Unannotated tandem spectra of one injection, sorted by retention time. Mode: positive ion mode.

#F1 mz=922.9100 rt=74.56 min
strong (>30%): 551.563 649.613 663.793
medium (5-30%): 537.509 565.603 577.592 579.525 594.052 621.745 626.844 635.633 639.530 662.737 769.580 835.661 837.767 904.805 905.567

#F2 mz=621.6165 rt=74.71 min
strong (>30%): 155.185 197.212 211.260 297.247 309.375 347.351 365.450
medium (5-30%): 113.126 141.117 169.152 183.154 225.281 267.310 281.337 310.272 337.357 364.436 603.841

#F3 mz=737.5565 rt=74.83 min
strong (>30%): 263.300 601.770 719.555
medium (5-30%): 184.082 265.184 303.267 455.210 473.414 475.398 519.366 613.755 625.716 663.543 664.550 694.484 715.424 720.244 728.711

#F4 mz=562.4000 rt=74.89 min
strong (>30%): 544.500
medium (5-30%): 249.190 292.183 325.326 419.386 427.282 428.233 502.070 503.698 518.511 545.625 551.904
weak (<5%): 300.173 309.273 476.368 506.512 538.281

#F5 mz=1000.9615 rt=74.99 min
strong (>30%): 633.585 649.781 673.786 701.753 716.789 717.729 744.783 965.483 982.616 984.118
medium (5-30%): 616.711 629.689 663.800 669.976 703.077 726.703 814.869 838.969

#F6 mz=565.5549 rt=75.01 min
strong (>30%): 253.298 281.326 291.322 309.355 547.541
medium (5-30%): 113.120 127.106 141.112 151.171 155.163 169.211 183.155 235.252 257.315 297.280 299.359 505.193 548.481

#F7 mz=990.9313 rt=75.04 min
strong (>30%): 577.578 605.619 689.748 691.730 717.740
medium (5-30%): 579.675 607.477 661.714 663.694 974.095

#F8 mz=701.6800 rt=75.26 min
strong (>30%): 373.442 391.409 401.444 419.449
medium (5-30%): 163.129 165.113 184.037 191.212 247.253 261.322 275.294 289.338 293.287 303.304 307.328 331.371 363.386 683.793

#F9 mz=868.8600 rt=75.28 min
strong (>30%): 783.703 850.510
medium (5-30%): 464.142 523.645 581.749 586.926 587.702 595.808 608.664 609.646 613.403 627.719 753.482 808.545 809.789 832.835 849.044 851.712

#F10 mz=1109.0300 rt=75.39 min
strong (>30%): 834.991 835.874
medium (5-30%): 833.886

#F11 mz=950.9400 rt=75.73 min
strong (>30%): 551.621 677.807
medium (5-30%): 303.046 537.495 565.729 631.742 635.626 638.618 651.602 663.720 669.763 687.708 695.908 845.529 866.647 931.388 933.409 934.073

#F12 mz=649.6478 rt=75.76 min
strong (>30%): 155.157 169.212 183.123 211.261 225.206 239.283 253.241 297.365 337.323 375.385 392.404 393.410 649.639
medium (5-30%): 197.214 267.317 281.256 631.689 632.585

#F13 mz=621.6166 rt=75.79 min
strong (>30%): 155.164 169.182 197.245 211.225 225.247 239.277 297.330 309.313 347.356 365.411 621.625
medium (5-30%): 127.169 141.131 253.285 281.248 583.292 603.593 604.541

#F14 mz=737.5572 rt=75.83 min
strong (>30%): 263.225
medium (5-30%): 155.018 211.025 245.277 285.250 301.299 475.358 519.275 583.695 601.664 617.396 638.511 663.467 664.629 677.580 718.838 719.738 728.876

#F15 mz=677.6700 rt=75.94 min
strong (>30%): 324.394 391.450 392.415 617.634 659.824 660.664 661.788
medium (5-30%): 169.214 179.220 184.227 281.318 291.311 309.343 325.356 327.370 338.305 373.441 621.609

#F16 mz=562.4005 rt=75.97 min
strong (>30%): 544.589 545.611
medium (5-30%): 125.084 238.297 265.334 267.102 280.347 312.286 419.502 427.502 436.448 464.324 475.473 502.573 504.569 518.293 527.611 541.022

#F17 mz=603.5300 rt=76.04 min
strong (>30%): 265.268 341.315
medium (5-30%): 135.126 149.194 165.175 247.285 263.240 313.336 319.271 321.342 333.263 339.335 529.587 547.619 585.653 586.621
weak (<5%): 267.216 347.418

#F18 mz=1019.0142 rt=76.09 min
strong (>30%): 605.667 633.725 717.756 719.805
medium (5-30%): 661.738 663.748 689.792 691.762 745.754 933.607 934.672 1001.877
weak (<5%): 577.806 887.826

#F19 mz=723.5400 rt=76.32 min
strong (>30%): 599.580 706.569
medium (5-30%): 249.216 328.664 364.288 365.305 577.575 597.402 598.720 607.482 625.638 660.656 664.617 705.747 707.234
weak (<5%): 647.334 663.545 665.692

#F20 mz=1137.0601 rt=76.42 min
strong (>30%): 835.931 862.909 863.880
medium (5-30%): 833.895 834.850 861.965

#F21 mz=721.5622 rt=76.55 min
strong (>30%): 184.073
medium (5-30%): 185.078 469.199
weak (<5%): 272.287

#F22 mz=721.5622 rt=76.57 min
strong (>30%): 184.026 595.506 606.522 661.505
medium (5-30%): 184.970 374.735 423.369 447.509 469.312 575.577 597.689 686.551 703.864 704.607
weak (<5%): 301.336 580.755 594.701 607.795

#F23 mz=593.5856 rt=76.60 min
strong (>30%): 337.365 575.492 576.507 585.247
medium (5-30%): 141.033 155.146 169.187 183.227 197.110 211.210 239.219 257.051 267.278 281.338 297.311 443.916 464.426 533.336

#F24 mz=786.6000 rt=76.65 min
strong (>30%): 184.025
medium (5-30%): 727.355 768.770
weak (<5%): 645.602

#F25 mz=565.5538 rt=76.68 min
strong (>30%): 281.296 299.371 547.509 548.518
medium (5-30%): 141.149 155.055 169.153 183.212 253.240 283.315 291.303 310.208 341.346 353.429 421.378 505.104 530.469 557.039

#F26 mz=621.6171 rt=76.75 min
strong (>30%): 155.064 169.182 183.204 197.199 225.162 281.296 295.358 319.389 325.382 337.322 347.408 365.431 603.613 604.343
medium (5-30%): 141.002 263.239 353.390 605.185

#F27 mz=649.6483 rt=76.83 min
strong (>30%): 155.163 239.249 253.152 281.351 297.323 337.335 375.440 393.343 631.589
medium (5-30%): 141.081 169.153 183.164 197.192 211.219 257.283 393.947 593.552 632.674

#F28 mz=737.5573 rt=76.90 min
strong (>30%): 263.183 663.441 719.811
medium (5-30%): 175.098 245.171 285.202 301.263 475.286 519.364 591.625 600.222 601.513 611.625 613.895 619.579 625.629 639.524 720.457

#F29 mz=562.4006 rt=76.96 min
strong (>30%): 544.657
medium (5-30%): 264.242 273.149 280.211 341.017 378.412 397.392 436.471 475.455 491.175 502.547 513.419 516.587 524.869 526.519 540.292 545.547 546.163

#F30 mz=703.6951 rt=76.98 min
strong (>30%): 184.027
medium (5-30%): 339.274 364.345 365.366 391.448 685.634
weak (<5%): 695.491

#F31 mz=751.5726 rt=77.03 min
strong (>30%): 364.259 365.396 388.284 390.301 391.417 733.706
medium (5-30%): 173.205 277.292 387.363 392.269 393.401 577.420 593.599 598.577 601.539 610.729 627.672 732.882

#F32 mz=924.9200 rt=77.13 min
strong (>30%): 299.031 605.614 664.575 665.593 906.517 907.547
medium (5-30%): 371.427 419.356 538.636 575.583 598.357 622.729 640.658 651.578 668.477 839.733 852.985 857.735

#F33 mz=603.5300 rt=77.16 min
strong (>30%): 265.200 341.295
medium (5-30%): 245.270 263.219 319.272 321.319 339.316 529.543 547.494 585.448 586.318
weak (<5%): 137.133 149.096 266.130

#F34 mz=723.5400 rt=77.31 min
strong (>30%): 599.642 705.947
medium (5-30%): 249.287 359.224 360.335 364.344 365.323 577.626 597.339 602.996 607.516 663.823 664.525 680.675 706.692 715.660
weak (<5%): 199.166 695.570

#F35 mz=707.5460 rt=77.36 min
strong (>30%): 184.062
medium (5-30%): 185.120 267.304 277.832 313.345 408.900 473.426 474.439 562.131 580.398 581.473 583.620 592.580 610.576 617.759 633.620 689.774 691.689

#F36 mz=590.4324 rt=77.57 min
strong (>30%): 573.491
medium (5-30%): 572.417
weak (<5%): 255.244

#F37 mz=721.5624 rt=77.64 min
strong (>30%): 184.055 595.436 606.419 703.849
medium (5-30%): 479.411 597.559 620.591 661.531 703.010 704.557
weak (<5%): 353.344 437.156 469.345 577.747 637.083 675.481 679.517

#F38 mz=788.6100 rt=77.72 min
strong (>30%): 184.032 603.652
medium (5-30%): 185.080 476.277 607.480 647.648 729.516 745.726 770.586 771.669
weak (<5%): 484.337 559.751 730.595

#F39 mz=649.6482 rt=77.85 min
strong (>30%): 169.147 225.217 253.279 325.390 365.379 393.375 631.616 632.649
medium (5-30%): 151.161 155.131 183.157 197.188 211.114 267.285 281.279 337.394 517.788 593.433

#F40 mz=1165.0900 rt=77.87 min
strong (>30%): 862.874 863.876 890.890 891.920
medium (5-30%): 861.998 889.960
weak (<5%): 864.763

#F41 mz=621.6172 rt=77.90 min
strong (>30%): 169.215 211.114 297.346 347.386 577.587 603.580 604.569
medium (5-30%): 155.201 224.991 281.331 298.091 337.383 441.240 449.413 486.489 510.314 605.354 609.885

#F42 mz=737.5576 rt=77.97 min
strong (>30%): 263.291 475.300
medium (5-30%): 285.278 301.277 321.251 509.666 519.314 571.777 575.508 576.630 591.764 602.011 611.866 613.577 625.651 663.555 720.040 720.945

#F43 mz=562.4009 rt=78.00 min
strong (>30%): 544.625 545.578
medium (5-30%): 164.018 256.210 280.320 291.255 297.210 408.652 426.059 473.317 500.480 502.197 503.178 518.283 526.547 539.189 542.549 553.401

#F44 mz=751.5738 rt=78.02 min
strong (>30%): 361.324 364.373 388.342 390.381 610.609 627.609 733.709
medium (5-30%): 277.346 365.254 387.288 391.350 392.341 465.427 473.406 475.414 709.662 714.146 739.745

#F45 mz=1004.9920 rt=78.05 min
strong (>30%): 482.873 613.662 636.700 640.910 666.698 704.776 710.860 723.728 731.965 733.730 765.197 820.800 868.531 922.629 961.615 978.039 987.286 988.042

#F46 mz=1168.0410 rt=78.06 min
strong (>30%): 1168.042
medium (5-30%): 861.779 889.822
weak (<5%): 133.835 158.142 356.778 444.031 530.137 566.977 715.674 721.788 809.320 862.776 875.257 883.776 909.717 952.240 1138.167

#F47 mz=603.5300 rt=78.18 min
strong (>30%): 265.246 341.295
medium (5-30%): 135.140 149.142 161.159 163.180 247.199 263.198 266.249 267.317 319.375 321.356 323.393 339.308 511.582 529.638 585.527
weak (<5%): 245.226

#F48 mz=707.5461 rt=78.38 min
strong (>30%): 184.079
medium (5-30%): 185.025 480.527 581.469 583.567 592.520 595.622 606.538 647.504 671.692 689.638
weak (<5%): 679.715

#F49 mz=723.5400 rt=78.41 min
strong (>30%): 599.593
medium (5-30%): 249.299 363.224 365.339 481.503 523.456 577.577 595.503 596.551 597.486 600.225 608.519 618.705 664.449 677.637 688.581 705.733 706.655

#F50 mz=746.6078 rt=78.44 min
strong (>30%): 184.001 605.521
medium (5-30%): 623.606 703.584 704.700 728.781 729.708

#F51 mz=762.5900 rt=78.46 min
strong (>30%): 183.992 185.082 577.527
medium (5-30%): 186.038 385.319 476.209 621.667 745.710
weak (<5%): 579.529

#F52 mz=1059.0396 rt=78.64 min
strong (>30%): 730.743 759.697 806.390 928.068 941.990 948.626 974.587 981.522 985.100 1040.369
medium (5-30%): 508.310 664.690 720.510 816.870 819.820 973.715 1016.620 1041.424

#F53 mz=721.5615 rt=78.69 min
strong (>30%): 184.073
medium (5-30%): 136.087 163.040 185.077 300.717 331.074 469.198 522.527 537.326 595.562 686.515 694.852

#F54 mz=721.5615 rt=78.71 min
strong (>30%): 184.061 595.521 597.675 606.340 661.579
medium (5-30%): 185.023 284.288 337.294 465.275 580.723 592.495 596.364 664.514 671.708 685.548 704.042 704.746 709.832

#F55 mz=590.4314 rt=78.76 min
strong (>30%): 573.465
medium (5-30%): 308.355 353.251 447.417 476.480 477.417 530.331 555.401 572.657 574.224 581.695
weak (<5%): 531.257 537.928 554.794 571.689

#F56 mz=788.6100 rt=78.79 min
strong (>30%): 184.022 603.619
medium (5-30%): 185.050 545.571 647.659 745.599 770.867 771.652
weak (<5%): 560.471 729.717

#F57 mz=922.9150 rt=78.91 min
strong (>30%): 298.940 594.227 640.630 641.625 663.816 837.810
medium (5-30%): 283.056 523.642 537.808 553.163 577.596 603.508 649.677 650.733 701.332 862.809 863.893 865.633

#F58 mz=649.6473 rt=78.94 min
strong (>30%): 253.228 297.308 337.396 339.288 375.448 393.396 519.354 593.595 631.531 632.437 633.542
medium (5-30%): 177.035 221.245 225.267 530.354 531.425 551.459 575.590

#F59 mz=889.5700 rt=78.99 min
strong (>30%): 283.089 505.391 607.702 628.707 629.732 871.632
medium (5-30%): 236.110 284.073 285.122 488.224 602.525 618.662 627.503 630.389 647.545 649.531 758.650 769.837

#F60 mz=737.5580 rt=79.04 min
strong (>30%): 263.327 475.324 663.550
medium (5-30%): 473.314 494.469 519.442 558.247 567.665 584.615 599.779 600.554 601.695 602.567 608.465 613.454 643.467 719.215 720.225

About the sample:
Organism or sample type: Homo sapiens
Mass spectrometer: LTQ Orbitrap Velos
Preparation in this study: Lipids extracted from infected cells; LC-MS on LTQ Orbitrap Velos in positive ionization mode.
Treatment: icSARS-CoV infection
Method: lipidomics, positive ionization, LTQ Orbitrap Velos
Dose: MOI 5
Time: 72 h post-infection
Material: cells
Strain: 2B4
Title: Lipidomics charactarization of SARS infected 2B4 cells positive ionization
